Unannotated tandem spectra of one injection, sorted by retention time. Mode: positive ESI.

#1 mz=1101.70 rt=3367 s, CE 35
high (> 20 %): 647.29 665.23 1083.59. mid (5–20 %): 339.15 485.39 486.33 607.27 891.35 1043.38. low (≤ 5 %): 372.30 391.37 437.98 504.24 513.99 536.33 598.16 619.33 632.36 637.45 730.31 745.35 834.30 859.36 874.38 892.46 970.56 988.37 1073.51.

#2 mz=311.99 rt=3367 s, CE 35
high (> 20 %): 246.04 248.03 269.99 284.00. mid (5–20 %): 177.03 203.96 206.04 211.11 247.05 283.12. low (≤ 5 %): 179.01 182.10 205.01 208.12 209.19 210.15 218.19 226.86 242.01 244.07 245.32 249.12 268.97.

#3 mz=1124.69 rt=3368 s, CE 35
high (> 20 %): 1065.69 1066.63 1105.65 1106.64. mid (5–20 %): 994.59 995.62. low (≤ 5 %): 863.55 864.54 881.49 898.55 899.63 948.59 949.55 1037.65 1038.68 1061.59 1062.75 1067.61 1095.62 1096.73.

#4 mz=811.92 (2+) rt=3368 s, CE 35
high (> 20 %): 680.52 737.09. mid (5–20 %): 666.24 679.91 722.88 736.42 737.98 788.39 789.14 794.05 802.23 1066.46 1164.64 1165.59 1222.62. low (≤ 5 %): 308.31 666.95 681.46 723.80 728.13 793.32 994.43 995.49 1065.43 1067.57 1166.55 1221.53 1223.60.

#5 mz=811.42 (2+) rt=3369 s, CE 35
high (> 20 %): 680.17 736.66 737.45. mid (5–20 %): 666.18 680.90 722.68 723.52 728.02 788.20 793.65 1065.46 1066.56 1164.62 1165.60 1222.53. low (≤ 5 %): 308.20 538.30 555.40 667.13 780.18 788.88 801.91 994.39 995.35 1067.48 1166.57 1221.52 1223.60.

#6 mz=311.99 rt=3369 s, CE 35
high (> 20 %): 246.09 248.02 270.04 284.03. mid (5–20 %): 176.99 204.04 206.06 210.11 211.10 245.41 247.11 269.14 283.15. low (≤ 5 %): 179.14 180.12 182.15 205.19 208.13 209.19 218.02 226.95 242.07 244.19 249.13 267.99 282.14.

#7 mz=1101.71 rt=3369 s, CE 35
high (> 20 %): 647.23 665.29 1083.66. mid (5–20 %): 339.13 485.33 486.17 607.31 891.39 892.39 1043.48. low (≤ 5 %): 357.07 372.20 391.39 504.26 514.23 536.05 598.63 619.27 632.34 637.38 712.45 745.28 834.43 873.32 874.50 970.44 988.47 1073.54.

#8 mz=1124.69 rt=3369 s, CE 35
high (> 20 %): 1065.69 1066.66 1105.67 1106.67. mid (5–20 %): 994.59 995.65. low (≤ 5 %): 863.49 864.54 898.53 899.58 948.70 949.68 1037.66 1038.74 1061.59 1062.73 1067.57 1095.64 1096.65.

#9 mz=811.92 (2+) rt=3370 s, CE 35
high (> 20 %): 680.28 736.96. mid (5–20 %): 666.27 680.99 722.82 737.97 788.45 789.06 793.65 802.23 1066.55 1164.48 1165.52 1166.55 1222.63. low (≤ 5 %): 308.14 667.00 723.61 728.11 729.09 780.68 794.46 994.45 995.61 1065.43 1067.61 1221.73 1223.64.

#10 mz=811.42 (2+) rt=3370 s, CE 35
high (> 20 %): 680.08 736.64 737.47. mid (5–20 %): 666.13 681.02 722.74 787.78 788.45 793.23 794.00 1065.52 1066.61 1164.47 1165.57 1221.60 1222.52. low (≤ 5 %): 308.20 439.23 456.24 658.03 667.03 723.56 727.60 801.32 802.00 994.42 995.48 1166.57.

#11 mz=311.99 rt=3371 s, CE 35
high (> 20 %): 203.94 245.97 248.06 269.84 284.01. mid (5–20 %): 205.99 210.11 211.08 247.08 283.01. low (≤ 5 %): 177.09 179.11 180.16 182.16 205.09 208.09 209.13 218.04 227.07 242.01 244.03 249.16 282.00.

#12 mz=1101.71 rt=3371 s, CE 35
high (> 20 %): 647.26 665.22 1083.54. mid (5–20 %): 485.30 486.32 607.23 891.43 892.42 970.46 1043.46. low (≤ 5 %): 339.26 372.26 391.28 456.20 504.23 514.32 536.36 598.40 632.35 712.58 745.37 833.39 834.45 859.30 873.42 874.59 988.46 1073.42.

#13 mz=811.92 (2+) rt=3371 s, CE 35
high (> 20 %): 680.26 736.94. mid (5–20 %): 666.73 681.02 723.19 737.89 788.52 793.85 1066.59 1164.48 1165.54 1166.59 1222.55. low (≤ 5 %): 308.20 439.15 456.18 665.92 722.33 728.05 789.52 802.24 994.38 995.47 1065.56 1067.50 1221.58 1223.58 1359.69.

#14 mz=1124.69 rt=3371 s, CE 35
high (> 20 %): 1065.58 1066.62 1106.64. mid (5–20 %): 995.67 1105.65. low (≤ 5 %): 863.53 864.64 881.47 898.52 899.61 949.67 994.58 1037.73 1038.70 1062.60 1067.69 1095.56 1096.72.

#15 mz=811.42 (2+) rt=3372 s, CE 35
high (> 20 %): 680.11 736.36 737.00 788.16 1164.56. mid (5–20 %): 665.78 666.57 680.98 722.65 727.71 788.92 793.23 794.21 801.73 1065.45 1066.50 1165.54 1221.62 1222.58. low (≤ 5 %): 308.27 538.27 626.44 723.42 728.61 994.49 995.54 1166.54 1223.61.

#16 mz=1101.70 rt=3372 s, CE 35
high (> 20 %): 647.31 665.24 1083.57. mid (5–20 %): 339.24 485.21 486.23 607.34 891.41 892.48 970.41 1043.53. low (≤ 5 %): 357.11 372.13 391.32 504.30 514.19 536.26 598.37 632.22 637.27 745.28 834.31 859.34 874.59 875.46 988.48 1042.93 1073.52.

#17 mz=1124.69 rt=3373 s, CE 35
high (> 20 %): 1065.67 1066.64 1106.63. mid (5–20 %): 994.64 995.64 1105.67. low (≤ 5 %): 863.44 864.56 898.56 899.62 948.60 949.58 1037.67 1038.62 1062.74 1067.57 1095.66 1096.72.

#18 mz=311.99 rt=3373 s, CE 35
high (> 20 %): 203.92 246.05 248.06 269.96 284.12. mid (5–20 %): 205.96 210.11 211.13 247.09 249.02 283.23. low (≤ 5 %): 177.07 179.15 182.03 205.17 208.17 209.10 218.04 227.01 242.02 243.89 245.11 268.06 281.99.

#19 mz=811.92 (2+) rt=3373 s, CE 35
high (> 20 %): 680.23 680.97 736.97. mid (5–20 %): 666.22 722.80 737.93 788.31 789.01 793.77 802.28 1066.44 1164.62 1165.57 1166.51 1222.63. low (≤ 5 %): 308.27 667.06 723.43 727.84 728.67 794.55 994.38 995.45 1065.41 1067.45 1167.60 1221.66 1223.58.

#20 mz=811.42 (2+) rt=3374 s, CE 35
high (> 20 %): 680.22 736.75 737.40. mid (5–20 %): 666.24 680.94 722.95 788.30 793.56 802.01 1066.44 1164.65 1165.57 1166.45 1222.62. low (≤ 5 %): 456.21 667.01 681.71 724.02 727.68 728.59 738.13 789.12 794.28 994.74 995.49 1065.47 1067.45 1221.79.

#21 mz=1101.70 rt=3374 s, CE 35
high (> 20 %): 647.32 665.25 1083.65. mid (5–20 %): 485.31 486.17 607.33 891.38 892.32 1043.49. low (≤ 5 %): 339.26 357.17 372.21 391.14 504.39 514.33 536.32 598.29 632.34 637.36 712.48 745.49 833.51 834.37 859.47 875.41 970.54 988.46 1073.39.

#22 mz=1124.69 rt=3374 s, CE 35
high (> 20 %): 1065.70 1066.64 1105.65 1106.61. mid (5–20 %): 994.61 995.63. low (≤ 5 %): 863.63 864.54 898.68 899.62 949.68 1037.64 1038.67 1061.73 1062.80 1095.60 1096.66.

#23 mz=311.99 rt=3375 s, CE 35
high (> 20 %): 203.92 246.03 248.02 270.04 284.01. mid (5–20 %): 177.11 206.00 210.16 247.03 269.21 283.02. low (≤ 5 %): 179.11 180.13 182.22 205.04 208.26 209.18 211.14 218.18 220.20 227.04 242.10 244.11 245.11 249.12 268.10 282.15.

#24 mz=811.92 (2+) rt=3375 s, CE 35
high (> 20 %): 680.55 736.81 737.51 788.54. mid (5–20 %): 666.28 667.03 679.92 681.45 723.08 793.66 802.20 1066.49 1164.56 1165.58 1166.56 1222.59. low (≤ 5 %): 308.26 439.28 727.83 728.70 789.45 794.52 994.37 995.47 1065.57 1067.46 1221.67 1223.59.

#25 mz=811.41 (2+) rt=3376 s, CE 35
high (> 20 %): 679.81 680.54 736.58. mid (5–20 %): 666.18 722.64 727.68 737.44 787.92 788.57 793.14 801.63 1065.52 1164.49 1165.55 1221.59. low (≤ 5 %): 308.31 456.15 538.29 666.97 723.47 728.49 780.13 793.89 994.43 995.58 1066.52 1166.56 1222.60.

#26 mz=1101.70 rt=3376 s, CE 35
high (> 20 %): 647.28 665.20 1083.61. mid (5–20 %): 485.37 486.34 607.24 891.39 892.30 970.54 1043.37. low (≤ 5 %): 339.16 372.23 391.41 504.35 514.26 535.27 536.24 598.28 619.44 632.31 712.41 745.30 778.08 834.29 859.36 873.62 988.37 1073.60.

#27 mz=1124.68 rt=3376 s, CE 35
high (> 20 %): 1065.68 1066.63 1105.68 1106.64. mid (5–20 %): 994.61 995.64. low (≤ 5 %): 863.53 864.49 881.33 898.54 948.62 949.65 1037.69 1038.65 1062.73 1067.54 1095.67 1096.65.

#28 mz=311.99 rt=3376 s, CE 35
high (> 20 %): 203.90 246.05 248.04 269.94 284.11. mid (5–20 %): 206.07 210.09 211.08 245.14 247.12 269.08 283.17. low (≤ 5 %): 177.01 179.04 180.18 182.07 202.03 205.25 208.09 209.03 217.94 227.00 242.03 243.96 249.12 282.17.

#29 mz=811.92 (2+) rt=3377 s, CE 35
high (> 20 %): 680.30 736.82 737.51 788.54 1165.55. mid (5–20 %): 666.59 681.08 723.05 793.71 802.22 1065.47 1066.52 1164.54 1166.56 1222.60. low (≤ 5 %): 308.12 439.21 665.99 671.83 727.80 728.60 789.63 794.52 994.58 995.50 1067.47 1221.55 1223.56.

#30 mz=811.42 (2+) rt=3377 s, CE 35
high (> 20 %): 679.80 680.51 736.63 737.50. mid (5–20 %): 666.15 722.69 787.84 788.63 793.33 801.76 1065.52 1164.48 1165.56 1221.63 1222.55. low (≤ 5 %): 308.22 439.20 538.27 666.90 681.52 723.54 727.77 728.56 794.08 994.35 995.37 1066.47 1166.56.

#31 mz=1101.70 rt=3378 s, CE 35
high (> 20 %): 647.30 665.31 1083.71. mid (5–20 %): 485.25 486.24 504.24 607.27 891.38 892.19 1043.38. low (≤ 5 %): 339.27 357.08 391.26 514.32 536.28 598.33 619.40 632.34 745.28 833.52 834.50 859.42 873.57 874.54 970.49 988.65 1073.53 1083.10.

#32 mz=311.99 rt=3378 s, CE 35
high (> 20 %): 245.99 248.01 269.94 283.99. mid (5–20 %): 176.87 203.99 206.01 211.16 247.03. low (≤ 5 %): 179.06 182.14 204.93 208.03 209.17 210.16 217.98 226.89 242.11 249.03 282.06.

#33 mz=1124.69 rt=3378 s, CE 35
high (> 20 %): 1065.57 1066.58 1106.68. mid (5–20 %): 995.54 1105.84. low (≤ 5 %): 863.49 864.43 899.60 948.89 994.54 1037.66 1038.65 1062.80 1067.49 1095.81 1096.69.

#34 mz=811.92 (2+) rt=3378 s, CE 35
high (> 20 %): 680.27 736.80 737.51. mid (5–20 %): 666.34 681.04 723.02 788.36 789.12 793.71 802.21 1066.46 1164.63 1165.61 1166.54 1222.62. low (≤ 5 %): 308.26 439.36 667.11 727.79 728.60 794.43 994.41 995.36 1065.45 1067.49 1167.67 1221.76 1223.60.

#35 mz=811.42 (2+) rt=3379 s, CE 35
high (> 20 %): 680.19 736.29 736.99 788.54. mid (5–20 %): 666.17 680.89 722.41 723.07 737.94 793.60 1065.46 1066.54 1164.60 1165.59 1221.61 1222.60. low (≤ 5 %): 308.25 439.23 555.36 666.88 727.81 787.77 789.52 794.46 801.71 802.52 994.57 1166.64.

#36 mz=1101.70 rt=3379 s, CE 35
high (> 20 %): 485.27 647.30 665.29 1083.53. mid (5–20 %): 339.25 486.28 607.36 891.38 892.39 1043.35. low (≤ 5 %): 357.24 372.20 391.36 504.32 514.28 535.43 536.36 579.32 598.43 619.27 632.42 745.35 833.45 873.38 875.42 970.35 988.47 1073.49.

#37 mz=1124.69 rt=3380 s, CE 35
high (> 20 %): 1065.63 1066.61 1106.61. mid (5–20 %): 994.53 995.60 1105.61. low (≤ 5 %): 863.53 864.57 882.63 898.51 899.60 948.50 949.57 1037.57 1038.55 1062.72 1067.52 1095.58 1096.61.

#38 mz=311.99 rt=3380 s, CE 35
high (> 20 %): 203.98 246.06 248.04 269.91 283.22 284.03. mid (5–20 %): 177.08 206.00 210.07 211.16 245.19 247.04 249.12 269.04. low (≤ 5 %): 179.04 182.11 205.17 208.02 209.08 218.06 220.16 227.08 242.10 244.08 268.05 282.17.

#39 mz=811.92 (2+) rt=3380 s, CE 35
high (> 20 %): 680.56 736.46 737.25 738.08 788.76. mid (5–20 %): 666.01 666.76 681.52 723.01 723.73 728.52 789.52 794.19 1164.47 1165.57 1166.55 1222.58 1223.59. low (≤ 5 %): 795.10 802.20 802.94 995.43 996.32 1065.48 1066.62 1067.55 1167.56 1221.73.

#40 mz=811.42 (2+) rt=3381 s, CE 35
high (> 20 %): 680.11 736.62. mid (5–20 %): 666.10 680.96 722.68 737.45 787.89 788.61 793.22 801.69 1065.55 1164.55 1165.55 1221.60. low (≤ 5 %): 308.21 439.24 456.20 538.25 666.96 723.50 727.68 794.02 994.55 995.58 1066.57 1166.65 1222.61 1223.62.

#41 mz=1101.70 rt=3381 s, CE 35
high (> 20 %): 647.34 665.35 1043.41 1083.50. mid (5–20 %): 485.31 486.26 607.39 664.75 891.30 892.41 970.54. low (≤ 5 %): 339.27 357.12 372.12 391.26 504.20 514.41 536.01 598.48 632.26 730.31 745.29 778.53 834.37 859.44 873.45 875.44 988.32.

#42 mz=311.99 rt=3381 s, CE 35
high (> 20 %): 246.08 248.05 269.89 284.01. mid (5–20 %): 176.95 204.08 206.01 247.11. low (≤ 5 %): 179.13 180.08 182.18 209.20 210.20 211.12 218.09 220.06 226.98 241.98 249.10.

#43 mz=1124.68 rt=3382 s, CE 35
high (> 20 %): 1065.65 1066.67 1106.67. mid (5–20 %): 995.63 1105.77. low (≤ 5 %): 863.48 864.48 898.50 899.61 949.75 994.61 1038.46 1062.77 1067.60 1095.52 1096.61.

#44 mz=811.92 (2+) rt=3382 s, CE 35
high (> 20 %): 680.28 681.03 736.75 737.46 788.64. mid (5–20 %): 666.24 667.02 722.87 723.58 728.25 793.72 794.55 802.12 995.48 1066.51 1164.58 1165.58 1166.53 1222.58. low (≤ 5 %): 308.20 789.55 994.46 996.42 1065.49 1067.43 1167.55 1221.52 1223.61.

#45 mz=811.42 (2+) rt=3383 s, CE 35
high (> 20 %): 680.12 736.61. mid (5–20 %): 666.11 681.01 722.58 737.49 788.16 801.75 1065.51 1164.57 1165.55 1221.57. low (≤ 5 %): 308.14 439.23 456.26 538.32 666.93 723.45 728.06 789.00 792.80 793.41 794.10 994.36 995.46 1066.44 1166.56 1222.66.

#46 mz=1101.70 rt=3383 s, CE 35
high (> 20 %): 647.24 665.28 1083.62. mid (5–20 %): 339.19 485.22 486.20 504.28 607.29 891.47 970.43 1043.45. low (≤ 5 %): 308.97 372.13 391.28 536.31 598.35 619.42 632.41 637.35 712.50 745.06 745.87 833.44 873.59 874.61 892.34 930.57 1073.73.

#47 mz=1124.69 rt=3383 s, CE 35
high (> 20 %): 1065.71 1066.63 1105.65 1106.62. mid (5–20 %): 994.56 995.70. low (≤ 5 %): 863.47 864.51 898.63 899.60 948.63 1037.68 1038.65 1062.69 1067.51 1095.62 1096.62.

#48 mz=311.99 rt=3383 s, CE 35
high (> 20 %): 246.02 248.07 269.89 284.06. mid (5–20 %): 176.96 203.96 206.05 211.11 247.09 283.19. low (≤ 5 %): 108.00 179.09 180.14 182.12 203.10 205.35 208.10 209.17 210.13 218.05 220.07 226.93 242.06 244.10 249.13 282.31.

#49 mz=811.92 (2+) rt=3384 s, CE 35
high (> 20 %): 680.21 737.01 788.68. mid (5–20 %): 666.16 680.97 722.75 723.58 737.94 793.69 802.17 1066.52 1164.58 1165.53 1166.56 1222.58. low (≤ 5 %): 308.23 667.12 671.73 728.31 729.17 789.67 794.57 994.38 995.38 1065.46 1067.41 1221.56 1223.56.

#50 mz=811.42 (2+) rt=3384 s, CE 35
high (> 20 %): 680.44 736.33 737.03 788.25. mid (5–20 %): 666.22 667.01 679.77 722.72 728.02 788.95 793.14 801.77 1065.49 1066.43 1164.57 1165.49 1166.50 1221.69 1222.65. low (≤ 5 %): 308.23 456.29 681.39 723.51 737.91 793.81 994.50 995.58 1223.61.

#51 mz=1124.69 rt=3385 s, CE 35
high (> 20 %): 1065.64 1066.59 1106.73. mid (5–20 %): 994.61 995.66 1105.61. low (≤ 5 %): 863.60 864.54 881.33 882.54 898.69 899.63 948.54 949.60 1037.62 1038.69 1061.65 1062.65 1067.69 1095.68 1096.62.

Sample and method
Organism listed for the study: Brassica oleracea var. capitata
Acquired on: LTQ-FT (Thermo Fisher Scientific)
Sample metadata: cultivar: YR Seisyun; organism: Brassica oleracea var. capitata; treatment: 0t compost; tissue: leaf
Dataset: Effect of compost for cabbage metabolites
Accession: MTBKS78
